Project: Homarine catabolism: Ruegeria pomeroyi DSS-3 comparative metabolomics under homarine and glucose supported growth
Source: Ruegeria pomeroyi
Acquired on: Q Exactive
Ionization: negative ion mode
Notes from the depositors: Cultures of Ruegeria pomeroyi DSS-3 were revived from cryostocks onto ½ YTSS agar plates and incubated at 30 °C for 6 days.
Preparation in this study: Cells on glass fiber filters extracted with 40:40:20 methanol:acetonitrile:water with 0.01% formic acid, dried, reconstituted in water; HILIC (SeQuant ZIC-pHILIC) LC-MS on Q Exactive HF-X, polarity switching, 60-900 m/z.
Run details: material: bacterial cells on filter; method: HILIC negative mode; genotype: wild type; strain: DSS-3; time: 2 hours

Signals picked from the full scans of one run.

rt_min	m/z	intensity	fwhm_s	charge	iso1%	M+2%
2.94	186.0778	1.9e5	10	-	-	-
2.94	144.0557	1.7e5	4	-	-	-
2.94	122.0348	1.7e5	14	-	-	-
2.94	146.0714	1.6e5	11	-	-	-
2.94	198.0779	1.5e5	7	-	-	-
2.94	162.0664	1.5e5	11	-	-	-
2.94	175.0618	1.4e5	6	-	-	-
2.94	172.0621	1.4e5	10	-	-	-
2.94	96.0555	1.3e5	11	-	-	-
2.94	119.0603	1.0e5	4	-	-	-
2.94	162.0776	9.7e4	9	-	-	-
2.94	149.0459	9.4e4	20	-	-	-
2.94	89.0133	9.4e4	4	-	-	-
2.94	161.0824	8.3e4	15	-	-	-
2.94	187.0618	7.8e4	16	-	-	-
2.94	133.0397	7.6e4	16	-	-	-
2.94	158.0463	7.6e4	8	-	-	-
2.94	185.0823	7.6e4	28	-	-	-
2.94	216.0885	7.5e4	8	-	-	-
2.94	225.0889	6.5e4	11	-	-	-
2.94	183.0669	6.4e4	11	-	-	-
2.94	160.0508	6.3e4	3	-	-	-
2.94	173.0457	6.2e4	43	-	-	-
2.94	135.0553	6.0e4	25	-	-	-
2.94	123.0665	5.5e4	10	-	-	-
2.94	92.0322	5.3e4	11	-	-	-
2.94	243.0997	4.7e4	7	-	-	-
2.94	158.0715	4.5e4	13	-	-	-
2.94	199.0731	4.4e4	7	-	-	-
2.94	159.0302	3.8e4	12	-	-	-
2.94	126.9039	3.6e4	11	-	-	-
2.94	122.0712	3.5e4	7	-	-	-
2.96	76.0109	6.0e4	48	-	-	-
2.96	160.0619	5.5e4	7	-	-	-
2.96	138.0298	4.9e4	50	-	-	-
2.96	201.0775	4.5e4	13	-	-	-
2.96	139.0503	4.5e4	12	-	-	-
2.96	118.9257	3.7e4	26	-	-	-
2.96	135.9700	3.4e4	43	-	-	-
2.97	61.0163	1.4e5	18	-	-	-
2.97	134.0713	9.9e4	13	-	-	-
2.97	76.9868	7.1e4	11	-	-	-
2.97	61.0040	6.6e4	32	-	-	-
2.99	110.0236	4.0e4	9	-	-	-
3.01	205.1592	2.1e5	271	-	-	-
3.01	248.0799	6.4e4	50	-	-	-
3.01	227.3180	6.3e4	22	-	-	-
3.01	140.0455	5.4e4	12	-	-	-
3.01	61.0367	4.2e4	13	-	-	-
3.04	293.8911	3.8e4	9	-	-	-
3.05	130.0630	2.7e5	18	-	-	-
3.07	221.1543	9.2e4	100	-	-	-
3.07	136.9903	7.8e4	21	-	-	-
3.10	150.0300	3.9e4	7	-	-	-
3.10	241.2169	3.5e4	13	-	-	-
3.12	128.0533	8.3e4	14	-	-	-
3.12	130.0567	4.4e4	15	-	-	-
3.13	82.0479	9.4e4	124	-	-	-
3.13	61.0181	8.4e4	5	-	-	-
3.13	474.2861	4.7e4	33	-	-	-
3.15	84.0191	9.1e4	10	-	-	-
3.15	140.0456	4.7e4	9	-	-	-
3.17	117.0545	4.5e4	22	-	-	-
3.17	357.0616	3.9e4	9	-	-	-
3.18	174.9612	4.0e4	12	-	-	-
3.18	215.0556	3.7e4	10	-	-	-
3.18	158.0462	3.3e4	10	-	-	-
3.21	194.9393	1.6e5	123	-	-	-
3.21	339.2000	4.2e4	17	-	-	-
3.21	61.0268	4.2e4	6	-	-	-
3.21	164.0344	4.0e4	21	-	-	-
3.23	227.3136	4.8e4	26	-	-	-
3.23	115.0057	4.3e4	38	-	-	-
3.23	61.0259	4.2e4	27	-	-	-
3.23	366.0356	3.9e4	10	-	-	-
3.23	297.1528	3.8e4	9	-	-	-
3.23	312.8992	3.6e4	19	-	-	-
3.24	61.0075	4.6e4	8	-	-	-
3.24	206.0464	4.1e4	10	-	-	-
3.26	61.0166	2.0e5	5	-	-	-
3.28	108.0384	5.1e4	6	-	-	-
3.28	206.1625	3.4e4	12	-	-	-
3.29	332.8840	5.0e4	17	-	-	-
3.29	137.9395	4.8e4	64	-	-	-
3.29	171.1018	4.6e4	10	-	-	-
3.31	146.0350	4.9e4	8	-	-	-
3.31	127.0502	4.8e4	19	-	-	-
3.32	99.9245	4.0e4	37	-	-	-
3.34	61.0167	1.4e5	9	-	-	-
3.34	336.3273	1.3e5	124	-	-	-
3.36	61.0094	4.3e4	22	-	-	-
3.39	199.1698	1.2e5	251	-	-	-
3.39	76.9868	4.9e4	24	-	-	-
3.39	123.9009	3.8e4	36	-	-	-
3.40	68.0129	3.5e5	5	-	-	-
3.40	66.0085	1.8e5	6	-	-	-
3.40	93.0082	1.2e5	8	-	-	-
3.40	69.0081	1.2e5	13	-	-	-
3.40	175.0618	1.1e5	15	-	-	-
3.40	110.0429	6.2e4	15	-	-	-
